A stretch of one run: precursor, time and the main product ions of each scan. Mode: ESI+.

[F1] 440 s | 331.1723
# ≤ 15 %
313.1173 / 259.1512 / 175.0865 / 285.1233 / 273.1671 / 271.1081 / 257.0923 / 303.1342 / 231.0767 / 257.1310 / 295.1082 / 275.1392 / 243.1125 / 267.1148 / 229.0981 / 162.0550 / 215.0823 / 189.0654 / 299.1032 / 295.1708 / 313.0838
# > 15 %
331.1720

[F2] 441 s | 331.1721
# ≤ 15 %
313.1177 / 259.1515 / 285.1232 / 175.0865 / 271.1080 / 273.1674 / 257.0925 / 257.1295 / 295.1077 / 243.1134 / 303.1339 / 229.0978 / 162.0550 / 275.1391 / 299.1048 / 189.0656 / 231.0766 / 313.0843 / 295.1718 / 267.1153 / 215.0816
# > 15 %
331.1755

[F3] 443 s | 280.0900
# ≤ 15 %
181.0415 / 99.0438 / 248.0919 / 217.0543 / 165.0228 / 220.0960 / 134.0455 / 247.0518 / 219.0546 / 214.0717 / 245.0486
# > 15 %
280.0859 / 234.0806 / 262.0754 / 182.0493

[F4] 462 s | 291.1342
# ≤ 15 %
154.0498 / 274.1066 / 243.1125 / 242.1049 / 138.0913 / 140.0705 / 255.1129 / 244.1193 / 229.1080 / 124.0755 / 200.1068 / 261.1234 / 216.1027 / 218.1173 / 263.1395 / 227.1184 / 256.0959
# > 15 %
291.1313 / 228.1019 / 246.1122 / 273.1234 / 245.1286

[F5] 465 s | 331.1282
# ≤ 15 %
303.1334 / 229.0969 / 275.1386 / 295.1073 / 243.1129 / 189.0656 / 162.0546 / 267.1131 / 215.0813 / 215.1182 / 284.1173 / 203.0818 / 231.0769 / 229.1823 / 229.1330
# > 15 %
331.1317 / 313.1178 / 285.1231 / 257.0920 / 271.1075 / 175.0863 / 257.1284

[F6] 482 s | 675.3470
# ≤ 15 %
234.1120 / 601.2740 / 602.3745 / 122.0712 / 216.1018
# > 15 %
176.1068 / 601.3713 / 206.1172 / 177.1145

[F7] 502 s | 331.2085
# ≤ 15 %
229.1823
# > 15 %
331.2095

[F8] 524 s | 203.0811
# ≤ 15 %
161.0596 / 131.0853 / 159.0802 / 133.0646 / 105.0332 / 157.0760 / 115.0539 / 141.0696 / 175.1101 / 161.0958 / 157.1007 / 117.0698 / 144.0568 / 147.0803 / 129.0697 / 185.0953 / 143.0857 / 157.0645 / 185.0595
# > 15 %
175.0864 / 203.0831 / 159.0916

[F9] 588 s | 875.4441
# > 15 %
817.4904 / 817.3318 / 122.0711 / 583.5734 / 339.7151 / 54.0333 / 108.1071 / 607.9648 / 55.0194 / 187.0117 / 867.1376 / 244.2877 / 134.0385 / 357.4120 / 130.8360 / 189.0635

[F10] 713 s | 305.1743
# ≤ 15 %
231.1004 / 229.1219 / 139.0753 / 161.0957 / 121.1013 / 125.0960 / 245.1162 / 259.1674 / 107.0857 / 93.0694
# > 15 %
105.0333 / 193.0858 / 305.1770 / 111.0803 / 245.1536 / 287.1652 / 165.0910 / 269.1547 / 227.1431 / 151.0754 / 95.0853 / 203.1062

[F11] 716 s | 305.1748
# ≤ 15 %
229.1227 / 259.1696 / 139.0756 / 245.1171 / 95.0855 / 137.0958 / 125.0957 / 151.0756 / 247.1320 / 161.0963
# > 15 %
193.0860 / 111.0803 / 105.0334 / 305.1771 / 165.0910 / 245.1535 / 287.1650 / 269.1548 / 227.1431 / 203.1066 / 121.1012 / 157.0864

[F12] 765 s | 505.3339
# ≤ 15 %
505.2718 / 505.2116 / 505.2295
# > 15 %
505.3346

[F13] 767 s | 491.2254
# ≤ 15 %
269.0788 / 129.0457 / 162.0574 / 403.1698 / 376.1451 / 385.1587 / 157.0866 / 125.0991
# > 15 %
491.2245 / 375.1413 / 129.0553

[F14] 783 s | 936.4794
# ≤ 15 %
310.1286 / 296.1136 / 167.0900 / 472.1826 / 107.0733
# > 15 %
166.0862

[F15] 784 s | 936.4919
# ≤ 15 %
310.1282 / 472.1936 / 296.1113 / 167.0896 / 634.2560 / 708.3153 / 152.0712 / 175.0103 / 424.2803 / 770.1412 / 819.0805 / 702.1295 / 534.3418 / 124.9526 / 168.9771 / 115.8404 / 771.4334 / 550.6600 / 152.8112 / 862.8448 / 707.6504
# > 15 %
166.0863

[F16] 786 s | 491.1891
# ≤ 15 %
393.0832 / 403.1406 / 357.1361
# > 15 %
375.1416 / 157.0475 / 129.0525

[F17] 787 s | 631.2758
# ≤ 15 %
587.2130 / 511.2707 / 483.2756 / 612.4429 / 613.4608 / 500.2423 / 556.2687 / 594.4469 / 168.1382 / 283.1094 / 276.1974 / 258.1866 / 613.2872 / 98.0963 / 595.4521 / 506.2463 / 588.3115
# > 15 %
587.3068 / 527.2659 / 569.2943 / 537.2505 / 543.3130

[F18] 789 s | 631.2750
# ≤ 15 %
587.2141 / 511.2730 / 483.2867 / 500.2428 / 612.4631 / 506.2465 / 556.2885 / 168.1385 / 588.3112 / 613.2880 / 451.2571 / 98.0964 / 455.2556 / 485.2301 / 528.2875 / 526.2719 / 439.2177
# > 15 %
587.3081 / 527.2658 / 537.2666 / 569.2947 / 543.3133

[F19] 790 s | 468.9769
# ≤ 15 %
186.0159 / 326.9508 / 300.9724 / 324.0620 / 327.0504 / 341.0639 / 342.0736 / 209.0435 / 325.0695 / 187.0223 / 296.0675 / 233.0434 / 135.0810 / 146.0728 / 147.0802 / 255.1369 / 195.0287 / 313.0329
# > 15 %
468.9774 / 174.0674 / 169.0130 / 175.0752

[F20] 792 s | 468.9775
# ≤ 15 %
186.0159 / 326.9507 / 300.9721 / 324.0628 / 341.0639 / 342.0724 / 327.0494 / 187.0234 / 209.0438 / 296.0663 / 233.0439 / 325.0680 / 208.0359 / 313.0320 / 161.0602 / 163.1113 / 289.1891 / 146.0732
# > 15 %
468.9778 / 174.0675 / 169.0132 / 175.0753

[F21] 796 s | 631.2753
# ≤ 15 %
587.2130 / 538.2538 / 511.2708 / 483.2777 / 528.2719 / 556.2684 / 570.2971 / 500.2421 / 544.2984 / 587.1717 / 506.2434 / 509.2569 / 512.2764 / 613.2883 / 588.2147 / 418.2134
# > 15 %
587.3058 / 588.3094 / 527.2664 / 537.2496 / 569.2941 / 543.2964

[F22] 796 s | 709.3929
# ≤ 15 %
306.2430 / 236.0687 / 559.4229 / 289.2152 / 615.4349 / 102.0545 / 569.3153 / 288.2327 / 135.0799 / 149.1318 / 207.1383 / 151.0756 / 344.0086 / 508.5778
# > 15 %
141.1022

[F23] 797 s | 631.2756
# ≤ 15 %
587.2125 / 511.2715 / 483.2775 / 538.2552 / 500.2391 / 556.2686 / 528.2675 / 587.1707 / 613.2878 / 506.2315 / 570.2946 / 485.2277 / 509.2663 / 439.2203 / 544.3135 / 512.2865
# > 15 %
587.3044 / 537.2499 / 527.2667 / 569.2762 / 588.2903 / 543.2960

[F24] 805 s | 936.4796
# ≤ 15 %
310.1291 / 167.0898 / 472.1814 / 296.1133 / 107.0733 / 278.1027
# > 15 %
166.0862

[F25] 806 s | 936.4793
# ≤ 15 %
167.0900 / 472.1816 / 310.1278 / 296.1134 / 107.0728 / 224.0625 / 278.1042 / 473.1945 / 474.1932 / 634.2603
# > 15 %
166.0863

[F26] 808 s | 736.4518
# ≤ 15 %
316.2747 / 586.4094 / 141.1026 / 274.2535 / 656.5124 / 184.0735
# > 15 %
586.5012 / 446.3855

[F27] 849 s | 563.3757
# > 15 %
184.0739 / 183.1167 / 122.0718

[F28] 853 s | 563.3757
# ≤ 15 %
563.3059 / 563.2655
# > 15 %
563.3932

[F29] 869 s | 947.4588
# ≤ 15 %
205.0971 / 549.3534 / 567.2930 / 249.0861 / 161.0704 / 162.0784 / 531.3549 / 127.0387 / 85.0281 / 174.1338 / 179.0731 / 377.8125 / 167.1077 / 454.1425 / 868.8674 / 877.7850 / 309.1099 / 310.3183 / 838.3664 / 135.9917 / 264.0345
# > 15 %
567.3813

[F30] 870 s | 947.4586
# ≤ 15 %
205.0962 / 549.3605 / 567.2924 / 396.0564 / 743.9670 / 670.1369 / 342.4109 / 119.9130 / 68.8906 / 265.8420 / 68.9110 / 141.0766 / 351.1596
# > 15 %
567.3801

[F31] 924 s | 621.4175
# > 15 %
203.1445

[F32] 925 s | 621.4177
# > 15 %
184.0737 / 549.4639 / 109.1007 / 439.4213 / 310.0324 / 383.8090 / 515.8033 / 343.0109 / 433.0240 / 55.0087

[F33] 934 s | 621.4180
# > 15 %
184.0731 / 104.1066

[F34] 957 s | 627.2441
# ≤ 15 %
533.2328 / 549.2296 / 519.2189 / 554.1498 / 505.2387 / 551.2442 / 149.0239 / 109.1015 / 521.2656 / 105.1012 / 563.2464 / 596.9325 / 380.4069 / 532.2217 / 522.2346 / 99.0006 / 398.1226
# > 15 %
550.2383 / 554.2340 / 526.2222 / 495.2421 / 567.2424

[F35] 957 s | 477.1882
# ≤ 15 %
268.1541 / 128.0706 / 130.0871 / 210.1131 / 208.1340 / 199.1456 / 95.0860 / 111.0809 / 137.0590 / 149.0246 / 109.1014
# > 15 %
361.1048

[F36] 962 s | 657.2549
# ≤ 15 %
535.2513 / 525.1509 / 495.2391 / 571.2718 / 536.2579 / 539.1650 / 553.2630 / 537.2323 / 598.2617 / 510.2421 / 558.2681 / 511.1741 / 526.2943 / 525.1136
# > 15 %
525.2296 / 539.2465 / 511.2484 / 570.2679 / 540.2505 / 512.2537 / 597.2583 / 526.2336

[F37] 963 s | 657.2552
# ≤ 15 %
535.2346 / 536.2401 / 553.2448 / 571.2504 / 495.2397 / 598.2587 / 510.2251 / 537.2330 / 525.1479 / 539.1628 / 558.2479 / 467.2455 / 525.1149 / 539.1268
# > 15 %
525.2278 / 539.2288 / 511.2342 / 570.2476 / 526.2305 / 540.2323 / 512.2379 / 597.2556

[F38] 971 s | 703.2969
# ≤ 15 %
284.1158 / 241.1339 / 353.1135 / 413.1341 / 212.1081 / 255.1133 / 206.0457 / 239.1176 / 220.0598 / 340.1086 / 194.0808 / 313.1192 / 99.0437 / 184.0734 / 238.1100 / 95.0851 / 149.0957
# > 15 %
267.1129 / 285.1236 / 254.1052 / 299.1393 / 339.0977

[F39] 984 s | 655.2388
# ≤ 15 %
507.2385 / 523.2349 / 595.2407 / 533.2345 / 493.2223 / 524.2421 / 477.2409 / 551.2300 / 508.1863 / 508.1547 / 503.2068 / 535.2430 / 447.2179 / 510.2384 / 475.2135 / 537.1487 / 502.2008
# > 15 %
508.2470 / 537.2289 / 509.2346 / 534.2264 / 568.2510

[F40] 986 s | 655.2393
# ≤ 15 %
533.2354 / 523.2354 / 595.2424 / 493.2378 / 477.2298 / 508.1868 / 524.2582 / 551.2471 / 447.2206 / 503.2226 / 537.1494 / 474.2170 / 535.2519 / 479.2548 / 122.0721 / 502.2164
# > 15 %
508.2621 / 537.2300 / 509.2343 / 568.2523 / 534.2436 / 507.2404

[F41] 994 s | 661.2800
# ≤ 15 %
528.2791 / 486.2319 / 527.2757 / 617.3072 / 538.2642 / 530.2930 / 556.2800
# > 15 %
574.2863 / 601.2753 / 539.2560 / 529.2699 / 573.2803 / 487.2239 / 501.2408 / 557.2693 / 502.2478 / 513.2538 / 583.2457 / 500.2385 / 406.2011 / 543.2487 / 405.1983

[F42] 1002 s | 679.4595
# > 15 %
184.0726 / 636.7100 / 161.9593 / 470.1460 / 405.1404

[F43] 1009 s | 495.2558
# ≤ 15 %
127.0374 / 236.1510 / 159.0444 / 333.1705 / 184.0739 / 225.0751 / 95.0857 / 149.0238 / 121.9694 / 150.1794 / 145.1014 / 379.1133 / 183.9132 / 402.7813
# > 15 %
183.0628 / 257.0998 / 105.0333 / 151.0368 / 259.1148 / 385.1456 / 153.0523 / 277.0857

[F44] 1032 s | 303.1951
# ≤ 15 %
161.0961 / 285.1870 / 229.1235 / 275.1069 / 133.1009 / 179.1065 / 159.1168 / 231.1165 / 95.0854 / 219.1370 / 107.0852 / 157.1007 / 175.1124 / 135.1165 / 187.1112 / 171.1164 / 145.1007
# > 15 %
303.1982 / 151.0754 / 123.0803 / 207.1379 / 189.1276

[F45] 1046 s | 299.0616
# > 15 %
281.1920 / 239.1452 / 215.1069 / 284.1208 / 197.1333 / 271.1117 / 225.1278 / 253.1597 / 189.1278 / 201.1271 / 225.1642 / 243.1386 / 157.1016 / 171.1173 / 95.0856 / 199.1482 / 159.0805 / 197.0969 / 143.0862 / 253.1964 / 183.1172 / 211.1120

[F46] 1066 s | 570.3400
# ≤ 15 %
86.0961 / 124.9998 / 104.1073 / 87.0998 / 126.0031
# > 15 %
184.0731 / 185.0767 / 186.0775

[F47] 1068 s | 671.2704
# ≤ 15 %
585.2866 / 540.2723 / 539.2673 / 553.1760 / 467.2441 / 551.2467 / 512.2552 / 524.2432 / 612.2771 / 568.2844
# > 15 %
553.2628 / 525.2713 / 554.2661 / 584.2835 / 482.2667 / 526.2770 / 611.2728 / 481.2607 / 535.2503 / 536.2568 / 567.2795 / 509.2545

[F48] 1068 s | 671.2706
# ≤ 15 %
467.2448 / 540.2886 / 509.2553 / 539.2684 / 585.2875 / 553.1769 / 524.2585 / 507.2414 / 512.2416 / 612.2786 / 525.1470
# > 15 %
553.2629 / 525.2751 / 584.2835 / 554.2658 / 482.2668 / 526.2773 / 481.2610 / 611.2731 / 535.2503 / 536.2574 / 567.2790

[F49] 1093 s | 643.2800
# ≤ 15 %
511.2331 / 539.2691 / 184.0735 / 569.2624 / 598.2986 / 565.2413 / 497.2148 / 599.2101 / 567.2620 / 527.2632 / 440.2174
# > 15 %
599.2859 / 570.2466 / 483.2022 / 600.2897 / 526.2565 / 439.2130 / 597.2890 / 571.2500 / 583.2544 / 484.2081 / 271.1446

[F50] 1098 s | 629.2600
# ≤ 15 %
498.2609 / 541.2619 / 508.2449 / 552.2521 / 542.1874 / 456.2140 / 570.2645 / 513.2279 / 527.2462 / 526.2701
# > 15 %
542.2693 / 507.2538 / 551.2468 / 569.2599 / 455.2072 / 497.2558 / 470.2298 / 525.2657 / 469.2227 / 496.2238 / 511.2486 / 543.2730

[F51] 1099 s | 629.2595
# ≤ 15 %
527.2421 / 498.2758 / 513.2278 / 456.2267 / 530.2681 / 425.2415 / 508.2567 / 552.2535 / 481.2721
# > 15 %
542.2544 / 507.2389 / 569.2590 / 497.2545 / 551.2455 / 455.2072 / 525.2513 / 469.2220 / 470.2302 / 496.2233 / 184.0732 / 511.2334 / 541.2608

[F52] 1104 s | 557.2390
# ≤ 15 %
469.2684 / 439.2234 / 514.2659 / 451.2612 / 512.2570 / 496.2541 / 261.1273 / 184.0735 / 425.2029 / 529.2231
# > 15 %
513.2642 / 495.2396 / 498.1510 / 539.2449 / 469.1985 / 528.2175 / 484.2232 / 521.2335

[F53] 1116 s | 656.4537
# > 15 %
119.0854 / 203.1429 / 133.1011 / 105.0696 / 93.0696 / 157.1011 / 205.1585 / 145.1011 / 91.0540 / 131.0855 / 165.0910 / 171.1168 / 173.1322 / 104.1068 / 143.0855 / 121.1010 / 79.0540 / 109.1009 / 107.0853 / 95.0853 / 169.1012 / 81.0697

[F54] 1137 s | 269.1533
# ≤ 15 %
185.1324 / 85.0281 / 254.1094 / 209.1325 / 211.1116 / 157.1010 / 125.0599 / 213.1277 / 199.1482 / 183.1169 / 226.1354 / 171.1176 / 195.1166 / 241.1597 / 223.1490 / 145.1012 / 251.1798 / 169.1012 / 213.1646 / 249.0347
# > 15 %
269.1555 / 227.1430

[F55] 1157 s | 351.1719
# > 15 %
171.1171 / 323.2221 / 185.1332 / 107.0848 / 225.1259 / 195.1168 / 183.1162 / 74.9640 / 333.1877

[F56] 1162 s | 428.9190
# ≤ 15 %
261.0313 / 144.9186 / 211.0134 / 249.0316 / 250.0196 / 142.9219 / 235.0159 / 247.0163 / 390.9459 / 263.0265 / 284.0228 / 318.9911 / 208.9998 / 197.0000 / 320.9882 / 234.0079 / 181.0054
# > 15 %
210.0078 / 428.9194 / 212.0045 / 248.0234 / 392.9424

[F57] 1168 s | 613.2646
# ≤ 15 %
115.0865 / 477.2308 / 507.2346 / 509.2564 / 486.2267 / 537.1840 / 585.2888 / 526.2360 / 569.2045 / 184.0734 / 478.2362 / 537.1483 / 541.2791 / 476.2206 / 510.2606 / 455.2428 / 418.2145
# > 15 %
537.2496 / 569.2937 / 538.2533 / 506.2310 / 570.2964

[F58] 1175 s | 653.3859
# > 15 %
184.0735 / 547.2538 / 574.2971 / 577.4504

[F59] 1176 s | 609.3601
# > 15 %
199.0574 / 184.0732 / 155.0315 / 271.1151 / 359.1669 / 155.0675 / 199.0936 / 227.0885 / 509.1942 / 243.0833 / 183.0616 / 497.2454 / 243.1198 / 551.2781 / 183.0982 / 260.0860 / 375.1648 / 403.1988 / 185.0772 / 315.1422 / 271.1517 / 287.1463

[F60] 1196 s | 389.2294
# > 15 %
277.1039 / 384.0045 / 261.1666 / 147.1177 / 133.1014

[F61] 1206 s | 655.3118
# > 15 %
582.3026 / 495.2388 / 568.2856 / 551.2642 / 496.2444 / 611.3444 / 481.2228 / 523.2811 / 566.2889 / 583.3054 / 533.2560 / 482.2281 / 552.2849 / 524.2820 / 569.2882 / 595.2949 / 507.2762 / 538.3016 / 612.3470 / 609.3110 / 519.2527 / 451.2604

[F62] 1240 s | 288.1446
# ≤ 15 %
279.0226 / 260.1503 / 265.9410 / 273.0901 / 247.0502 / 214.1318 / 175.0422 / 172.0336 / 157.9874 / 96.0395 / 86.0858 / 55.0405 / 53.9434 / 182.8304 / 194.7958 / 142.0284
# > 15 %
288.1440 / 263.9985 / 273.1251

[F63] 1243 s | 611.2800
# ≤ 15 %
519.2285 / 565.2845 / 479.2298 / 504.2485 / 516.2507 / 461.2227 / 560.2517
# > 15 %
533.2447 / 561.2397 / 552.2623 / 593.2840 / 505.2525 / 517.2490 / 551.2565 / 487.2427 / 523.2649 / 579.2498 / 532.2411 / 477.2162 / 515.2393 / 501.2200 / 478.2352

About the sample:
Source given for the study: environmental samples
Mass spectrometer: Q Exactive
Preparation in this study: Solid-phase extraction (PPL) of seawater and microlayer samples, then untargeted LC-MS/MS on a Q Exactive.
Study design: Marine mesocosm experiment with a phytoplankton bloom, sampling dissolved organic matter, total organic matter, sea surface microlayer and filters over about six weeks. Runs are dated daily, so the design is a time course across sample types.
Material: total organic matter
Extract: solid-phase extraction (PPL)
Setting: seaspray mesocosm
Study: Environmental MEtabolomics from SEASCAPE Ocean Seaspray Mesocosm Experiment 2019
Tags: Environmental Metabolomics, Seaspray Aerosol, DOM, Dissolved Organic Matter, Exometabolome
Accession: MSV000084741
